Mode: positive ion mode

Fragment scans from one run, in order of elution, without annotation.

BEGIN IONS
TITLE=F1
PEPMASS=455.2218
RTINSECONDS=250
101.0588 30
121.1039 35
152.0624 29
158.0870 31
166.1343 30
177.1121 33
207.1207 38
216.1424 36
229.0856 29
232.1541 32
250.1482 37
267.1241 72
291.1422 32
341.2426 36
393.0527 31
436.2712 38
441.2017 59
452.2645 53
452.2989 37
453.2238 76
453.2749 134
455.2243 999
END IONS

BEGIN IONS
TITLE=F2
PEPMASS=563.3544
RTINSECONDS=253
85.0665 100
131.0711 107
155.1004 70
177.1137 107
210.1253 65
221.0823 57
245.1336 70
249.1161 63
282.1686 57
291.1801 59
308.1411 63
345.2075 72
373.2100 70
375.2126 61
387.2037 72
393.2813 65
394.1616 57
449.2408 59
522.2893 74
529.3073 83
561.3386 500
563.3578 999
END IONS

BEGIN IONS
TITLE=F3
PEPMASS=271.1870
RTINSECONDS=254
99.0846 65
109.1027 158
119.0133 62
133.0623 74
141.0498 68
148.0192 96
150.0384 118
165.1209 84
189.0416 74
217.0846 96
230.0670 59
235.0912 93
235.1662 68
236.1107 74
237.1454 74
244.1002 56
251.1989 53
252.0959 102
261.1134 68
271.1884 999
END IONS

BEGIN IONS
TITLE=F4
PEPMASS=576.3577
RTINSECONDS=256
89.0608 462
123.1173 335
140.1142 241
154.0767 248
163.1107 262
180.0975 241
193.1100 235
205.0958 315
222.0938 268
309.1483 235
321.2367 248
393.2013 241
415.2269 248
437.2551 302
462.1104 255
559.3264 295
561.3167 315
573.2598 630
573.3016 248
573.3589 999
574.3173 396
574.3546 295
END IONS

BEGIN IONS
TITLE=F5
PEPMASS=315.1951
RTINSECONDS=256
91.0551 95
95.0520 186
190.0911 128
191.0802 111
197.1333 122
219.0869 108
236.0997 108
237.1520 105
244.0894 95
251.1841 175
253.1080 115
259.1300 101
259.2041 101
269.1964 192
271.2051 122
278.2238 111
284.0867 115
287.2031 128
297.2417 165
313.1786 149
313.2204 98
315.1918 999
END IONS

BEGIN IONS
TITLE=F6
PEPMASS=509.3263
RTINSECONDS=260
125.0552 67
159.0882 71
170.1538 63
175.0990 98
184.0720 83
229.0845 83
241.1140 89
249.1284 89
291.1613 69
307.1163 83
334.1762 65
344.1910 81
432.1852 85
449.2558 67
477.2709 87
488.3657 90
489.2861 101
503.2750 65
506.3068 107
507.2581 174
507.2965 376
509.3230 999
END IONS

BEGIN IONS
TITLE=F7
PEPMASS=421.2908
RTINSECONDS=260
89.0611 60
95.0891 68
99.0440 82
109.0259 64
124.0832 88
142.0372 55
142.0798 68
151.0750 55
166.9991 60
172.1430 58
175.0303 74
182.0792 62
254.1225 70
297.1544 58
306.1617 88
339.1493 68
361.2319 78
364.1333 62
403.2832 216
419.2371 742
419.2750 376
421.2880 999
END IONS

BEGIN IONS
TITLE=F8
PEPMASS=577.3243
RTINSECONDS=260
111.0806 222
143.1106 192
227.1388 182
245.1365 202
247.1310 187
279.1077 232
291.1626 212
309.1599 288
363.2052 182
389.2407 227
402.2304 257
405.6595 182
461.2328 283
461.2733 222
463.2653 328
520.2640 187
541.3622 247
543.3257 252
557.3076 273
559.3201 262
574.3062 535
575.3197 999
END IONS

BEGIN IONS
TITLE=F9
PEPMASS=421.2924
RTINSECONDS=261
148.0797 48
149.0938 68
153.0828 50
165.0888 48
195.1412 76
213.1418 53
225.1106 52
249.1514 78
261.1034 48
265.1573 53
311.1383 53
314.9257 50
320.1450 55
331.0916 53
347.2336 64
361.2314 124
401.2487 57
403.2734 75
419.1683 84
419.2372 688
419.2749 395
421.2897 999
END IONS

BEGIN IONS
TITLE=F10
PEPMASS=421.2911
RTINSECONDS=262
83.0838 109
99.0825 55
201.1555 56
207.1037 78
212.0697 51
217.1546 88
227.1238 58
257.2153 53
262.1718 53
271.1223 63
282.1193 61
292.1645 55
328.1523 63
333.1779 61
361.2025 55
361.2280 60
375.2443 48
389.1881 55
403.2829 114
419.2430 413
419.2723 387
421.2925 999
END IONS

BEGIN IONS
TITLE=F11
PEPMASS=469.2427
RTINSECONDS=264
99.0439 151
117.0538 102
121.1003 131
137.0992 124
153.0873 141
161.0920 167
163.1105 102
205.1296 174
207.1088 118
228.1378 121
249.1460 279
265.1761 111
311.2320 134
335.1823 121
402.2984 111
415.7073 108
417.2693 121
431.2718 180
433.2690 131
467.2258 246
467.2879 190
469.2476 999
END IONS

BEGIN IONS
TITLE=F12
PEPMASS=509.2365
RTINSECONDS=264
81.0830 129
95.0475 163
101.0575 119
133.0844 292
177.1129 150
185.1734 133
187.1185 184
207.1413 180
283.1654 129
291.1617 156
303.0742 126
307.0788 126
416.2417 170
489.2591 166
492.9400 122
506.3054 326
506.9468 139
507.1986 146
507.2598 411
507.2911 370
507.3325 163
509.2319 999
END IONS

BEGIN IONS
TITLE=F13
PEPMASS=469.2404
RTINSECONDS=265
82.0687 62
91.0582 85
107.0856 66
129.0792 66
133.0840 153
163.1179 102
171.1022 66
183.0956 81
195.1015 64
249.1390 91
263.1708 64
265.1791 98
279.1138 68
303.2320 64
307.0934 66
313.2446 70
329.1523 83
353.1645 64
451.2603 91
466.2374 142
467.2580 159
469.2372 999
END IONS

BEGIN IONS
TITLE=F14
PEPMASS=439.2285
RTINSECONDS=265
95.0848 162
109.0235 165
155.1103 93
167.1057 93
169.1218 146
191.1050 118
246.1534 143
250.1680 96
251.1265 106
253.0753 121
280.1553 106
283.1446 100
285.1195 125
401.2094 96
423.2809 109
425.2676 103
435.6950 100
436.2787 212
437.1799 121
437.2163 131
437.2847 364
439.2335 999
END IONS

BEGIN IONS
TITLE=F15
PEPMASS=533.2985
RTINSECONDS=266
119.0512 218
121.1000 259
125.0610 270
135.0737 218
153.1030 241
155.1051 212
177.1286 253
213.1113 435
249.1447 359
251.1632 247
265.0765 218
335.1945 288
355.2144 382
392.2156 364
393.2190 270
407.1160 294
417.2276 364
477.2841 276
478.2874 229
515.2956 635
530.4014 218
531.2895 999
END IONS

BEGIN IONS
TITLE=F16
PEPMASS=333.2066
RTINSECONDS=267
119.0826 144
139.1097 130
145.1027 194
159.0814 198
173.1330 999
181.1005 117
182.1099 112
183.1154 126
185.0983 121
189.1644 230
190.0538 149
209.1302 149
241.1981 117
254.2142 130
259.2020 275
281.1543 135
287.2044 198
309.1910 139
315.1963 121
316.1938 171
331.1827 153
331.2080 189
END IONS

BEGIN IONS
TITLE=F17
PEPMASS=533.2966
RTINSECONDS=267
123.0370 351
137.0948 216
157.0858 211
158.0620 194
163.0793 211
207.0597 227
217.1432 297
265.1224 211
317.1979 205
333.2090 221
345.1922 243
348.2274 194
401.2260 405
402.2183 227
477.3221 324
481.3003 200
515.2802 448
516.2739 211
517.3089 270
530.2893 205
531.2987 999
531.3530 464
END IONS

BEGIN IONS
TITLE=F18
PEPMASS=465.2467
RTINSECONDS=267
109.0624 174
121.0976 117
123.1192 82
124.0444 75
128.9844 80
133.0840 109
143.0826 114
180.0573 89
189.1321 80
192.1042 92
213.1154 89
235.0977 80
281.1531 80
321.1574 82
325.1657 82
367.1842 92
429.1754 87
429.3003 104
463.1296 109
463.2289 271
463.2714 206
465.2434 999
END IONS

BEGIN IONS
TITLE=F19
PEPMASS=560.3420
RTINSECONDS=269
125.0940 288
133.0679 344
133.0848 447
135.0812 320
143.1062 320
155.1049 583
157.0899 280
170.1131 272
177.1102 447
227.1243 312
233.1167 407
255.1131 280
336.1672 336
342.1239 336
348.1423 399
372.1769 304
434.1367 280
523.3319 288
539.3643 336
557.2829 471
557.3164 615
557.8262 999
END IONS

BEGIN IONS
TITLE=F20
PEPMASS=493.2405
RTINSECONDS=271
125.0955 59
143.0867 42
145.1158 40
161.0983 38
167.1052 45
207.1378 48
211.0902 49
221.1396 40
249.1063 55
273.1877 44
305.1304 67
311.1746 42
391.8668 44
403.1931 41
449.2347 46
451.2542 43
460.3161 39
473.3180 45
475.2617 43
490.2746 50
491.2816 231
493.2438 999
END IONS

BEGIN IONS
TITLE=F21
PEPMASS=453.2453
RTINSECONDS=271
109.0326 85
152.0784 107
156.0113 156
171.1340 88
180.1014 131
187.1116 104
204.0730 96
253.1154 90
263.1389 90
265.1417 110
285.0199 142
335.1775 85
381.2832 93
402.2634 118
415.2815 88
421.2552 104
421.2805 120
439.7357 90
451.2276 150
451.2640 181
451.3113 123
453.2464 999
END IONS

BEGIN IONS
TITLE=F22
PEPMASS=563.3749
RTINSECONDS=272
145.1031 61
146.0599 66
157.0867 114
173.0458 64
213.1101 169
213.1304 108
227.1342 93
231.1256 97
251.1633 70
254.1499 66
352.0391 63
365.2281 70
387.2010 70
387.2260 93
401.2108 161
445.2535 78
464.2659 63
508.2567 78
543.2758 171
560.3276 165
561.3375 561
563.3668 999
END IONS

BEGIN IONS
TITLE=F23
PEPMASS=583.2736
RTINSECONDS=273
109.0743 83
115.0760 65
117.0889 169
125.0582 65
127.0737 90
133.0845 181
151.0734 71
155.1009 99
227.1275 67
259.1670 68
335.2142 64
424.2054 70
441.2185 71
579.3288 67
579.9985 138
580.3476 385
580.4039 78
580.9921 72
581.2663 179
581.2946 175
581.3516 219
583.2717 999
END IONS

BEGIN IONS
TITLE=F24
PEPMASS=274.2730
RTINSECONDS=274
81.0660 64
93.0687 110
106.0849 74
113.0615 58
119.0791 55
120.0444 55
139.1156 61
141.0925 55
173.0969 52
181.0597 89
182.8989 67
196.1084 74
197.1274 64
235.1124 98
240.1248 89
251.0604 67
253.0365 61
257.1698 83
274.2716 999
END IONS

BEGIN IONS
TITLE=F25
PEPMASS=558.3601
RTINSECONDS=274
109.0998 467
119.0603 355
125.0942 439
133.0862 430
143.1062 383
165.1281 364
182.1216 392
185.0974 392
191.1311 448
215.1384 458
227.1295 392
327.2266 392
353.2051 364
399.1755 355
441.2905 476
445.2441 430
503.3091 626
507.3795 448
544.8259 439
555.2515 551
555.2870 999
555.3283 906
END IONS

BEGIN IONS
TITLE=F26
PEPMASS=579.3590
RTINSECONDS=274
89.0599 121
147.1046 93
156.0721 118
175.1501 118
177.1173 108
187.1531 98
191.1006 116
202.1367 118
222.1372 91
247.1324 101
296.6981 91
333.2317 101
363.1707 106
381.2213 106
401.2082 91
463.2642 148
519.2975 96
536.8085 108
561.3597 101
576.3283 246
577.3432 598
579.3527 999
END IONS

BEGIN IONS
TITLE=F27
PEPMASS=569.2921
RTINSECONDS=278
125.0935 62
127.1095 47
133.0772 54
173.1309 54
175.1094 47
189.1166 63
211.0947 51
271.1786 47
297.9863 68
309.1213 62
323.2328 51
335.1295 47
343.1080 53
381.1451 63
449.2489 68
469.2456 49
533.3512 54
565.3584 49
566.2838 74
566.3762 115
567.3306 236
569.2906 999
END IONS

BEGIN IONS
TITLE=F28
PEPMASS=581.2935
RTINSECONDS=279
93.0715 184
133.0833 237
167.1060 107
177.0873 102
200.1635 100
207.0358 127
209.0865 96
221.1334 93
228.1478 96
245.1363 127
267.1571 102
363.2200 127
395.2057 234
430.7789 112
437.2475 114
496.1837 89
505.2460 100
564.4009 96
578.3633 187
579.2584 107
579.3475 731
581.2961 999
END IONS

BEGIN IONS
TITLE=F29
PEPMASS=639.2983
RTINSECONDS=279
89.0573 159
119.0828 108
133.0808 95
155.1089 77
165.1098 77
173.0984 66
244.0852 66
259.1679 74
289.1741 74
306.1273 68
315.2086 66
334.8862 74
335.2195 168
351.1670 112
576.3676 79
623.3163 81
636.3152 108
636.3455 139
637.3079 316
637.3636 223
637.3929 228
639.3009 999
END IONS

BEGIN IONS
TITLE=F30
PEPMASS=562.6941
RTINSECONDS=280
133.0834 351
177.1086 238
185.1251 324
201.1106 450
245.1466 278
251.1300 516
261.1317 238
265.1398 238
267.1790 232
338.2114 311
363.2278 324
412.2582 271
461.2538 251
491.2997 245
501.2731 291
503.3051 344
523.3043 304
546.3054 285
550.3193 258
559.3340 999
560.3145 331
560.3614 298
END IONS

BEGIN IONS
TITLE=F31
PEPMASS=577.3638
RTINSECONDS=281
87.0423 173
89.0633 379
133.0940 207
145.1010 197
173.1288 178
177.1084 303
184.1158 207
221.1184 192
401.2263 178
402.2252 207
417.2378 255
434.2397 274
435.2625 173
435.9097 173
437.2469 235
559.3153 211
571.3339 231
574.2855 259
574.3260 192
575.0101 216
575.2475 231
575.3169 999
END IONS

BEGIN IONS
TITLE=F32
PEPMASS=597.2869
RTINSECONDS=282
89.0608 52
115.0713 39
125.0991 31
133.0833 85
177.1137 45
213.1349 36
245.1422 31
250.1608 29
255.1511 27
307.1789 32
351.1881 30
395.2510 42
397.2375 29
401.2158 41
409.1744 43
410.1900 28
423.1996 127
438.2159 28
578.9667 35
580.0029 31
595.3030 136
597.2914 999
END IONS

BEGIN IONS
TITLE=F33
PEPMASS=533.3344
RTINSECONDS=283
143.1112 495
158.0893 458
177.0926 513
184.0746 944
189.1110 440
191.1036 486
209.1560 468
227.1288 486
245.1376 440
317.1846 587
343.1794 541
345.2339 770
348.1962 422
367.2161 458
369.2244 431
373.2234 587
387.2389 880
417.2267 476
515.3246 678
517.3273 458
518.3114 843
531.2870 999
END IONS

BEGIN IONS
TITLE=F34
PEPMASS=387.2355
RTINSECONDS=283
95.0137 64
95.0856 67
113.0960 62
161.0959 57
168.1041 59
171.1044 59
173.0704 59
183.0260 67
189.1298 78
193.1371 67
201.0813 81
235.1150 74
243.0318 88
291.1728 76
309.1797 71
317.2157 59
346.1289 88
351.4028 64
355.7009 64
385.0521 59
385.1934 81
387.2357 999
END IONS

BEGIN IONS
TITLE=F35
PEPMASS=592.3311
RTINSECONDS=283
89.0568 508
99.0782 446
115.0758 553
125.0922 490
133.0842 570
151.0759 392
177.1129 830
199.1245 392
227.1270 758
369.1848 473
383.2008 375
387.1949 776
399.2316 446
413.2376 508
423.1978 437
431.2635 482
555.3488 428
557.2878 731
589.3349 999
589.3831 731
590.3443 731
592.3380 731
END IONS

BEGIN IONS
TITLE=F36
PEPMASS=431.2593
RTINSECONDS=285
79.0513 53
110.9731 53
111.0352 60
133.0648 999
172.0479 56
183.1012 72
222.9873 48
228.1264 56
253.1445 58
279.1287 84
296.0413 48
297.1314 192
298.1293 62
317.1191 89
371.1956 65
383.0538 62
411.2686 51
417.2658 51
429.2093 86
429.2747 186
429.7130 55
431.2583 392
END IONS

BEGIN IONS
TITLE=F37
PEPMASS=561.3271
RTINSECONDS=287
107.0896 161
125.0977 338
171.1007 495
189.1113 427
213.1160 253
227.1289 479
231.1229 218
245.1399 180
281.1776 185
355.2103 759
369.2249 414
373.2213 664
387.2383 996
388.2358 169
401.2234 397
415.2281 406
525.3015 471
526.3070 278
543.3137 757
544.3113 245
559.3284 468
561.3349 999
END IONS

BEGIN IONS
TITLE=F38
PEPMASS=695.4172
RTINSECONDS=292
89.0565 166
123.0800 75
133.0813 168
177.1175 77
184.0757 95
227.1253 153
238.1810 80
250.0727 75
268.1469 77
285.0948 82
336.6792 80
347.2519 95
436.6515 82
473.1967 84
477.2378 82
553.3151 77
559.3073 71
677.3382 82
692.4186 77
692.4913 77
693.4161 252
695.4182 999
END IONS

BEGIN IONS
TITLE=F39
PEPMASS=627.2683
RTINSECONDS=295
133.0837 124
133.1003 85
135.0822 93
191.1225 87
213.1099 106
227.0582 159
227.1288 87
232.1372 80
298.1758 77
332.9512 106
353.2334 106
397.2290 77
439.1649 121
453.2455 87
457.1602 119
479.9934 80
617.1077 77
624.0310 999
624.3063 221
625.0317 123
625.3467 150
627.2682 881
END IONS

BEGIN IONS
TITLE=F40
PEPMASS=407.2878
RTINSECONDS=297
81.0611 55
99.0467 74
113.1310 57
117.0648 61
125.9931 59
134.0978 80
138.0920 59
139.0092 57
156.1039 67
161.1362 63
163.0755 72
165.0641 63
189.1693 59
191.1085 59
213.2282 74
241.1910 63
346.1205 59
347.2184 59
405.2342 169
405.2513 200
405.2907 76
407.2898 999
END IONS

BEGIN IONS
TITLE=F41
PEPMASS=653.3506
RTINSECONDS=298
114.0961 119
155.1107 146
167.0668 104
175.0995 143
184.0750 110
259.1688 152
297.1484 125
349.1607 137
353.1940 134
361.1765 140
409.2113 104
450.7979 131
465.2150 104
465.2440 152
493.2403 232
502.3967 122
515.3386 107
619.3054 143
651.0723 202
651.3203 208
651.3754 241
653.3498 999
END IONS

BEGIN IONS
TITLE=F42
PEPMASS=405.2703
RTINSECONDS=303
84.0553 83
95.0858 90
97.0987 80
111.0567 96
143.1167 96
179.1106 80
206.0931 110
211.0996 80
221.1061 83
288.1427 83
298.2755 76
317.1273 93
332.1938 83
369.2236 136
377.2133 86
386.2709 86
387.2388 133
387.3112 86
391.3048 86
398.1907 86
403.2566 209
405.2700 999
END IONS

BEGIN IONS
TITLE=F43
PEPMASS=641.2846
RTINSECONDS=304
89.0609 75
125.0953 47
133.0875 63
189.1083 46
227.0583 184
227.1250 215
228.1258 29
245.0718 123
246.0755 30
249.1721 44
263.0755 71
264.0839 37
305.1407 29
453.1782 281
453.2480 37
454.1781 31
455.2246 38
471.1965 80
638.3863 103
639.3307 181
639.3764 58
641.2880 999
END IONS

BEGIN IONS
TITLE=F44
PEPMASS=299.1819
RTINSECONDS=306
81.0693 154
93.0708 70
95.0822 122
99.0773 115
119.0777 109
121.0981 77
133.1028 74
135.1212 106
137.1027 147
146.1147 86
151.1028 118
154.9440 90
172.1060 67
179.0876 67
253.1963 122
255.1559 118
270.1320 102
275.2608 74
279.2308 125
281.2088 135
282.2042 179
299.1801 999
END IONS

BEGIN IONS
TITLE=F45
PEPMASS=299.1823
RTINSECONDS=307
83.0822 31
120.0867 33
139.1134 35
145.0887 33
159.1151 48
197.0514 31
211.1488 33
216.1311 31
228.0750 31
236.0928 41
253.1760 99
265.1515 33
275.0525 33
277.1029 36
279.2334 99
280.1984 35
280.2403 58
281.2126 100
282.2712 35
290.1443 34
297.2502 43
299.1828 999
END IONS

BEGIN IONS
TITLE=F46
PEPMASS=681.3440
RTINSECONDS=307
89.0593 141
115.0766 84
133.0815 89
167.1075 63
217.1251 55
227.1291 53
228.1445 47
239.1364 44
267.1239 68
437.2143 50
449.2607 43
493.2406 67
507.2473 43
514.8223 43
573.7086 43
678.3063 85
678.3929 70
678.4645 61
679.3274 90
679.3617 146
679.4600 597
681.3484 999
END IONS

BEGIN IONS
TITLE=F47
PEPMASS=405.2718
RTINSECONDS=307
75.0396 40
97.0695 42
146.1013 42
147.0793 42
158.9784 44
160.1108 43
163.1496 39
173.1255 57
175.0747 38
197.1850 43
203.1048 39
251.0701 39
301.1218 38
347.6898 38
374.0165 39
385.2775 51
391.3109 49
393.1953 53
394.1870 42
403.2450 131
403.2741 149
405.2690 999
END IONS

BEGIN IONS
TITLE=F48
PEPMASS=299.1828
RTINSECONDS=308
85.0639 78
91.0521 106
93.0682 98
121.1025 70
155.0985 76
161.0933 72
162.0050 80
167.1039 78
195.1353 65
211.1466 84
221.1601 63
231.0532 55
253.1953 176
254.1899 74
258.0495 65
262.2352 72
263.2013 57
280.2461 92
285.1008 59
287.1346 63
297.2863 270
299.1838 999
END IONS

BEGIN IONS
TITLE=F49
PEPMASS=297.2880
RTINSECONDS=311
95.0826 99
107.0861 87
114.0952 114
115.9621 96
119.0802 77
121.0994 167
129.0147 80
177.0243 74
179.1443 77
181.1733 90
191.0200 93
195.1472 93
196.9743 87
201.0433 77
205.1128 102
215.1302 108
221.1393 71
227.1012 77
235.0927 121
279.2456 90
280.2580 74
297.2889 999
END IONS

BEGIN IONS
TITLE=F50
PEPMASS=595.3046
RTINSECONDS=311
89.0614 84
131.0693 86
133.0825 82
151.1128 150
177.1128 96
197.0523 84
209.1521 104
227.0558 88
265.1466 78
338.1631 78
339.1380 72
349.2043 84
407.2059 140
425.1807 96
437.2057 88
545.3694 76
582.5343 70
592.3571 144
592.4136 144
593.3442 243
593.4247 94
595.3115 999
END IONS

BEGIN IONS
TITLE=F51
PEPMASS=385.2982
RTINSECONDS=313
107.0751 104
113.0686 81
114.0528 248
131.0822 999
135.1188 78
175.0129 92
195.1711 75
234.0982 95
319.2055 81
320.1699 75
323.2774 78
365.2263 141
366.1905 83
366.3275 124
367.2941 855
368.2569 130
368.2981 256
369.2275 130
370.2138 86
383.2499 213
383.2914 357
385.2935 282
END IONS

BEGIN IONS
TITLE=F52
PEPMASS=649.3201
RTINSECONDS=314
89.0576 105
103.0743 82
115.0775 52
153.1039 49
168.1154 83
177.1101 52
182.1271 54
235.1615 71
249.1102 51
253.1549 58
280.1395 49
311.2038 49
335.2169 57
345.2121 71
375.2108 52
461.2174 54
475.2409 51
646.3381 51
646.3893 104
647.3935 217
647.7371 58
649.3185 999
END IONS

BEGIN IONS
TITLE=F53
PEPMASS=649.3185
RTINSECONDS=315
80.0529 46
89.0600 70
133.0873 123
153.0935 50
155.0987 38
173.1194 46
177.1158 55
180.1141 38
189.1107 44
224.1346 38
227.1237 47
228.1438 62
323.2047 37
460.2739 45
629.3404 37
629.3989 43
646.3659 65
646.4183 60
647.3778 141
647.4179 98
647.7301 70
649.3232 999
END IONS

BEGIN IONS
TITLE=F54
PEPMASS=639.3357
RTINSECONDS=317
115.0785 174
117.0831 121
133.0867 168
153.0940 158
161.1162 178
177.1122 137
185.0856 151
195.1356 148
208.9942 161
230.0344 188
247.0956 168
255.1359 124
359.2000 148
413.2876 141
511.3050 124
622.4477 148
636.3332 121
636.7020 174
637.3356 198
637.3947 245
637.4459 174
639.3392 999
END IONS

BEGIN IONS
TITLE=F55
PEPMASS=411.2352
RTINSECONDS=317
119.0862 58
124.1140 53
131.0837 96
157.1041 60
177.1120 98
189.1039 58
196.0924 60
199.1266 65
211.0916 69
219.1713 54
235.1976 71
245.1284 53
285.2130 58
333.2224 69
352.1925 82
372.1581 54
375.2734 56
394.2689 56
404.2049 56
409.2184 116
409.3062 140
411.2379 999
END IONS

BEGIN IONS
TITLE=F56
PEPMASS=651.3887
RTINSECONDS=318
89.0583 147
107.0738 117
162.0990 97
167.1113 94
173.0961 137
177.1071 114
209.0810 97
243.0809 102
247.1378 94
271.1634 94
273.1436 97
335.2268 117
336.2217 145
339.2521 114
380.9116 99
433.2377 137
463.2785 135
648.0576 160
649.3278 272
649.3495 343
649.4459 330
651.3921 999
END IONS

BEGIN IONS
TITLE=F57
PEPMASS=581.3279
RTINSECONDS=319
89.0631 107
93.0681 79
101.0588 98
109.1016 73
115.0320 70
115.0704 130
133.0853 105
151.1127 85
201.7860 92
246.1416 73
259.1392 68
335.2301 68
379.2700 79
381.2306 68
393.2321 90
421.7048 73
495.2849 73
561.3135 90
578.3775 196
579.0225 77
579.3465 587
581.3307 999
END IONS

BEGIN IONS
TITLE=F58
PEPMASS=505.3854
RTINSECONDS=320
83.0864 81
89.0595 57
99.0418 76
147.0606 45
205.1241 55
223.1119 46
225.0975 416
259.1260 54
289.1414 61
348.2076 49
350.3166 990
351.3199 294
352.3228 69
363.1666 51
373.2480 49
453.3356 49
459.3062 54
502.3072 104
503.2953 155
503.3341 336
503.7917 46
505.3857 999
END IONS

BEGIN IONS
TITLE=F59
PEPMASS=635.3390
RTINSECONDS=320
133.0920 102
177.1165 47
189.1124 46
227.1301 62
235.1518 48
249.1083 145
251.1249 54
293.1906 50
317.2094 274
318.2141 93
319.1912 72
319.2237 249
320.2329 71
329.1780 50
335.2176 77
339.1921 51
409.2185 67
447.2271 46
632.3825 89
633.3449 110
633.3982 67
635.3406 999
END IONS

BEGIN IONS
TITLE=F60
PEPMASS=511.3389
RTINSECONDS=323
80.0572 32
109.0666 37
111.0770 27
147.1103 40
173.1334 29
181.0837 35
184.0745 55
191.1189 28
199.0893 28
205.1177 27
216.0741 27
227.1777 32
239.1397 34
275.1515 32
435.2529 30
450.2485 28
491.3146 41
495.3843 28
508.3320 29
509.3153 39
509.3420 49
511.3378 999
END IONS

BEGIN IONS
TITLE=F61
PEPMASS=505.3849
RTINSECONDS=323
107.0853 53
135.1178 32
156.0745 28
199.1276 31
207.0630 25
225.0995 212
227.0356 31
315.1788 26
350.3166 575
351.3171 184
395.2416 26
398.2413 28
453.3356 28
470.3326 36
471.3326 29
473.2896 34
485.3322 27
502.2931 38
503.2664 42
503.3103 113
503.3293 120
505.3845 999
END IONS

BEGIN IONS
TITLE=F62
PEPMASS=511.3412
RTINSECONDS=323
95.0482 39
98.0695 40
99.0528 35
141.0926 41
146.0917 44
153.0794 36
163.1246 45
163.1417 44
184.0706 85
236.0995 36
242.1628 43
280.2784 36
341.2254 56
386.1434 41
418.2627 36
473.3383 66
477.3862 41
488.2496 40
508.3279 71
509.2970 108
509.3279 67
511.3405 999
END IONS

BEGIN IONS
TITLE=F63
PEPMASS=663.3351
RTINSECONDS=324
115.0737 38
119.0860 22
177.1069 18
184.0766 19
221.1443 21
227.1299 39
227.1865 20
249.1081 38
250.1128 18
349.2158 21
437.2176 35
475.2265 45
475.3065 18
625.3580 24
625.4280 21
643.4117 37
645.3614 21
660.3973 41
660.4521 30
661.3647 46
661.3973 41
663.3333 999
END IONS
